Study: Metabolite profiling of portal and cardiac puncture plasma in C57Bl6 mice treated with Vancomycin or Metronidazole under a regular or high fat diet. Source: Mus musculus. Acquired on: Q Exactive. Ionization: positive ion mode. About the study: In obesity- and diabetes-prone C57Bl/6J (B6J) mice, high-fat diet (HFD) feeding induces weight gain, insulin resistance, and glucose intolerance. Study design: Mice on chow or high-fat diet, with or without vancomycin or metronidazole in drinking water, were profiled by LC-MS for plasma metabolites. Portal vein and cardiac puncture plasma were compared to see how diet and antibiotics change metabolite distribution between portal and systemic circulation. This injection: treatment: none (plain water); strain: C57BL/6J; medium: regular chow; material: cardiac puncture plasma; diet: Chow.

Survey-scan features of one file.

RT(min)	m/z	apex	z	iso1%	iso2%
4.97	137.053	2.7e5	-	-	-
4.97	159.989	2.4e5	-	-	-
4.97	319.136	2.2e5	-	-	-
4.98	169.027	2.9e5	-	-	-
4.98	126.021	2.5e5	-	-	-
4.98	109.028	3.5e5	-	-	-
4.98	410.048	2.9e5	-	-	-
4.98	294.001	2.3e5	-	-	-
4.98	639.970	2.0e5	-	-	-
4.99	85.028	2.1e6	-	-	-
4.99	136.039	1.5e6	-	-	-
4.99	342.137	1.0e6	-	-	-
4.99	360.147	5.2e5	-	-	-
4.99	177.065	3.7e5	-	-	-
4.99	204.085	3.3e5	-	-	-
4.99	97.028	1.2e6	-	-	-
4.99	651.529	8.3e5	1	45	-
4.99	378.082	2.4e5	-	-	-
5.00	344.080	5.7e5	-	-	-
5.00	144.065	3.4e5	-	-	-
5.01	118.064	3.3e5	-	-	-
5.01	283.173	3.1e5	-	-	-
5.01	155.052	2.0e5	-	-	-
5.01	159.989	1.9e5	-	-	-
5.01	128.070	1.8e5	-	-	-
5.01	269.080	1.8e5	-	-	-
5.01	625.513	1.6e6	1	45	-
5.01	137.026	2.7e5	-	-	-
5.02	580.411	2.1e5	-	-	-
5.02	653.542	2.0e5	-	-	-
5.03	227.149	8.9e5	-	-	-
5.03	623.498	6.4e5	1	37	-
5.03	613.513	2.7e5	-	-	-
5.03	99.043	2.1e5	-	-	-
5.04	597.483	2.4e5	-	-	-
5.04	551.392	2.5e5	-	-	-
5.04	262.163	2.3e5	-	-	-
5.04	100.075	2.2e5	-	-	-
5.05	83.060	1.0e6	-	-	-
5.05	630.546	5.1e5	-	-	-
5.05	71.049	4.0e5	-	-	-
5.05	660.465	2.3e5	-	-	-
5.07	181.052	1.5e6	1	10	-
5.07	117.054	7.4e5	-	-	-
5.07	244.152	3.9e5	-	-	-
5.07	522.872	2.4e5	-	-	-
5.07	603.530	2.4e6	1	48	-
5.07	601.515	1.2e6	1	44	-
5.07	226.109	6.2e5	-	-	-
5.08	151.096	8.5e5	-	-	-
5.08	136.061	1.0e6	-	-	-
5.08	140.999	4.4e5	-	-	-
5.08	631.444	2.7e5	-	-	-
5.08	466.172	2.1e5	-	-	-
5.09	269.099	5.4e5	-	-	-
5.09	522.371	2.6e5	-	-	-
5.09	172.096	7.7e5	-	-	-
5.09	493.350	2.4e5	-	-	-
5.09	483.373	1.9e5	2	51	-
5.10	202.052	2.1e5	-	-	-
5.10	575.499	2.4e6	1	44	14
5.10	74.096	1.3e6	-	-	-
5.10	152.056	4.1e5	-	-	-
5.11	256.174	7.0e5	-	-	-
5.11	159.030	2.8e5	-	-	-
5.11	226.127	1.8e5	-	-	-
5.12	456.150	2.1e5	-	-	-
5.12	631.946	1.9e5	2	45	-
5.12	190.106	4.8e5	-	-	-
5.12	234.086	2.6e5	-	-	-
5.12	416.282	2.2e5	-	-	-
5.13	239.147	1.4e6	-	-	-
5.14	80.020	1.9e6	-	-	-
5.14	307.024	3.1e5	-	-	-
5.14	85.039	2.3e5	-	-	-
5.14	74.096	1.6e6	-	-	-
5.14	391.099	5.7e5	1	20	-
5.14	602.425	3.2e5	-	-	-
5.14	240.151	2.1e5	-	-	-
5.15	328.230	3.8e5	-	-	-
5.15	573.404	3.7e5	2	68	-
5.16	212.088	1.8e5	-	-	-
5.16	602.926	2.4e5	-	-	-
5.16	291.067	2.0e5	-	-	-
5.17	300.199	2.5e6	1	16	-
5.17	74.096	1.8e6	-	-	-
5.17	256.067	4.8e5	-	-	-
5.17	159.027	2.5e5	-	-	-
5.17	305.155	2.1e5	-	-	-
5.17	298.112	1.0e6	1	14	-
5.17	284.204	3.0e5	-	-	-
5.17	219.025	2.7e5	-	-	-
5.18	283.173	1.2e6	1	16	-
5.18	240.179	3.3e5	-	-	-
5.19	166.071	3.8e5	-	-	-
5.19	682.979	2.1e5	-	-	-
5.20	80.020	1.3e6	-	-	-
5.20	544.384	3.0e5	-	-	-
5.21	320.094	4.2e5	-	-	-
5.21	682.477	2.5e5	-	-	-
